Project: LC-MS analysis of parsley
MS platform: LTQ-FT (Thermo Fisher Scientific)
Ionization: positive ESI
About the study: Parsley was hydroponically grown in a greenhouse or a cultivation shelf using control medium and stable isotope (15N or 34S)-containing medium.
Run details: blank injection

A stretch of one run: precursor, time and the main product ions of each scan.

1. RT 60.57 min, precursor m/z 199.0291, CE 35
181.0794:11 180.0989:8 157.9587:100 128.0130:8 121.0208:18 114.0977:9 111.0040:16 107.0526:23 99.9540:17 96.9741:34 95.0605:16 93.0056:14 85.9180:8 82.9578:38 80.9578:18 79.0123:7 69.0201:13 67.0617:7

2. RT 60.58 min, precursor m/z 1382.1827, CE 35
1366.9092:44 1362.0073:100 1355.4763:48 1150.9977:76

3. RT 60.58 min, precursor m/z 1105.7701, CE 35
1102.7063:14 1087.3174:100 1078.6985:77 1068.5093:55 1063.3054:11 957.4257:23

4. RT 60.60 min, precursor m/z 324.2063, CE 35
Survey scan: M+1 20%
268.1894:100 212.0589:3

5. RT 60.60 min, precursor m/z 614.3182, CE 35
595.9663:100 583.6904:21 579.5063:10 577.2778:14 573.1011:23 567.7704:13 558.6668:9 552.0728:9 551.2664:26 549.6514:9 540.1964:8 523.0975:15 512.1006:29 511.4924:12 434.3970:21 416.8359:12 382.2009:11 361.0988:15

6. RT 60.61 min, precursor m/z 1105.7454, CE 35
1094.6279:37 1003.0878:26 893.2633:100

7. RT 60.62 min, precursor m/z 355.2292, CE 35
337.8515:4 337.2411:100 336.3695:30 331.8442:8 327.2970:5 319.1859:7 313.9868:35 313.3850:13 285.1616:2 267.1813:5 253.2376:2 243.1215:3 227.1693:3 132.9683:2

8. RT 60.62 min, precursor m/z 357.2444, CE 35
339.2329:100 338.3229:18 327.2413:3 321.3105:10 315.7974:9 263.2219:2 245.2448:4 203.1279:3

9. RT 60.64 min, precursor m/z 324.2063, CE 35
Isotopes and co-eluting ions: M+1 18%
268.1536:100 212.0664:4

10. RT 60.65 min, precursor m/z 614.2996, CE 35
598.2484:81 597.3620:41 596.7563:89 595.6959:100 586.4511:16 569.8298:29 567.8560:25 562.4459:47 557.5366:20 552.2922:25 533.2189:21 525.0635:49 515.1951:15 452.8932:12 402.0797:18 358.3625:14 286.9401:15 273.1426:18

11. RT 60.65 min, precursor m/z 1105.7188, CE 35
1088.4038:29 1077.6851:11 1069.8300:67 1041.2529:31 968.6393:100 813.8969:45

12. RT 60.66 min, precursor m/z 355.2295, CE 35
337.2774:100 331.6848:6 327.2666:5 326.3759:19 319.3288:7 313.8004:41 309.1320:2 297.2387:3 266.9875:3 261.0685:2 243.0531:2 219.2616:5

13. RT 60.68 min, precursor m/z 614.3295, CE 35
606.0307:13 604.6489:73 599.4562:15 598.2886:72 596.4025:100 595.4987:44 591.0494:27 590.3297:32 587.7615:15 568.3427:21 567.7037:35 560.1238:10 528.3555:16 521.3925:26 510.5798:20 375.4418:27 279.3165:24 265.1528:9

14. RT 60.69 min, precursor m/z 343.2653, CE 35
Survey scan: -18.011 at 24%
325.2795:100 314.3615:9 307.1830:3

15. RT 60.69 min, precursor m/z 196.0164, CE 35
178.2059:11 176.9216:5 161.1149:2 154.9212:100 151.9744:10 151.0070:6 149.0694:3 139.0664:15 137.9408:77 136.1088:6 133.9136:3 133.0860:2

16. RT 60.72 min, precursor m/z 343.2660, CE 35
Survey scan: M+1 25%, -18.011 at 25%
325.1950:100 307.2905:5

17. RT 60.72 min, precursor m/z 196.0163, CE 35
188.0027:2 184.0799:18 178.1387:9 177.1768:12 161.1762:3 154.9326:100 151.9303:9 150.9252:7 139.0248:21 138.0182:94 133.1343:8 109.8932:2 94.9901:2

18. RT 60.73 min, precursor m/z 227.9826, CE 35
210.0205:5 193.1522:3 186.8911:100

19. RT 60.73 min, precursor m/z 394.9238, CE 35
378.4115:4 377.3248:100 376.4428:41 353.6767:3 352.3257:3 350.7451:4 349.1231:4 347.0787:2 338.9152:4 337.2617:6 335.3896:47 318.1710:4 307.3558:3 264.9180:3 253.2552:55 229.2236:9 168.2159:4 167.0676:30

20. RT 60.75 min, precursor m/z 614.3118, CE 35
605.7178:23 604.3940:30 601.7532:35 597.5345:10 596.5176:7 595.5594:100 593.9753:18 593.1501:8 591.3006:9 578.8909:23 572.8616:16 568.1526:63 539.4505:23 526.3478:8 445.2737:11 353.1557:8 345.4150:10 242.8647:8

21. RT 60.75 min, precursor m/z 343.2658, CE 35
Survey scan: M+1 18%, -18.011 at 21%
325.2827:100 314.3443:11 307.2151:4 302.0576:2 123.1229:2

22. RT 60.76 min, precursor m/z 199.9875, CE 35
181.8509:4 158.8755:100 83.0975:2

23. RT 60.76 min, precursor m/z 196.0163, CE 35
184.2271:13 178.2116:10 177.1578:8 154.9297:100 152.0779:9 151.1300:8 149.1956:3 139.1248:8 137.9712:89 135.1060:6 132.9832:3 123.0930:2 118.9960:3 106.9281:3 95.0458:5 89.1051:2

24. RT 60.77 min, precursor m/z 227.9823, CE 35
210.1759:8 209.1544:4 207.0606:6 186.9500:100 182.0966:5

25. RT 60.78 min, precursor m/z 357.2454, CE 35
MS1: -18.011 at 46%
339.2831:100 333.2242:4 321.2971:9 316.0831:5 311.1461:3

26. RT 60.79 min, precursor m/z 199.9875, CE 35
158.8823:100 157.8549:3

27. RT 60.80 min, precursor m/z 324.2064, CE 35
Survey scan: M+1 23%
307.1632:15 269.1589:100 268.1711:83 213.0913:4

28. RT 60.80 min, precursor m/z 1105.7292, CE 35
1090.2902:60 1087.2126:83 1077.7767:100 1027.8677:56 955.4751:23

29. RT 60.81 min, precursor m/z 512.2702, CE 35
503.1375:15 495.0189:25 494.3219:100 488.4158:18 486.8865:14 481.0630:11 476.4507:14 466.3000:36 463.8188:24 448.2956:11 438.3507:36 414.7560:17 408.2499:16 403.4522:13 390.9811:21 322.2101:16 286.7860:16 169.0209:13

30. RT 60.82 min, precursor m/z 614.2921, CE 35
597.2301:54 596.3011:97 595.5785:76 590.1736:70 578.0033:51 577.3611:47 570.8901:40 568.1874:91 567.1918:57 551.8810:100 542.3931:27 524.7385:71 507.3017:29 477.3083:30 459.3956:29 371.0795:53 346.3571:67 341.3130:26
